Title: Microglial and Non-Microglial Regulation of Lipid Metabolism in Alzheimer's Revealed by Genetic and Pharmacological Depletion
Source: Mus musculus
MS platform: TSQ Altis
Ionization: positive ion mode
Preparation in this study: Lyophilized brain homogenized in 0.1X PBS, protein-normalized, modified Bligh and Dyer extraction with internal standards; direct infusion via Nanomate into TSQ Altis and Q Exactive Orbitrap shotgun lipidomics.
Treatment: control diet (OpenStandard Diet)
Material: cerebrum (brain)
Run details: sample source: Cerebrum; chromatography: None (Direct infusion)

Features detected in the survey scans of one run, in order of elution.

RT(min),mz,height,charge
5.56,882.6,3.0e5,-
5.56,927.3,2.9e5,-
5.56,878.1,2.8e5,-
5.56,931.8,2.8e5,-
5.56,989.0,2.4e5,-
5.57,730.5,5.4e5,-
5.57,747.8,4.7e5,-
5.57,857.1,2.9e5,-
5.57,712.7,2.9e5,-
5.57,948.1,2.8e5,1
5.57,949.9,2.7e5,-
5.57,910.2,2.5e5,-
5.58,641.5,5.8e5,-
5.58,916.8,4.3e5,-
5.58,827.6,4.0e5,-
5.58,902.1,2.5e5,-
5.58,937.4,2.4e5,-
5.60,970.9,4.4e5,-
5.60,962.4,3.0e5,-
5.60,862.2,2.6e5,-
5.60,872.2,2.5e5,-
5.60,608.0,2.4e5,-
5.60,676.0,2.4e5,-
5.61,830.1,3.1e5,-
5.61,703.9,2.9e5,-
5.62,827.1,2.7e5,-
5.64,671.6,5.2e5,-
5.64,906.9,4.2e5,-
5.64,623.1,2.9e5,-
5.64,706.9,2.8e5,-
5.64,996.4,2.5e5,-
5.64,863.1,2.4e5,-
5.65,935.6,3.6e5,-
5.65,942.4,2.9e5,-
5.65,984.9,2.6e5,-
5.65,940.3,2.4e5,-
5.66,717.6,8.5e5,1
5.66,852.5,3.1e5,-
5.66,880.5,2.6e5,-
5.66,686.5,2.5e5,-
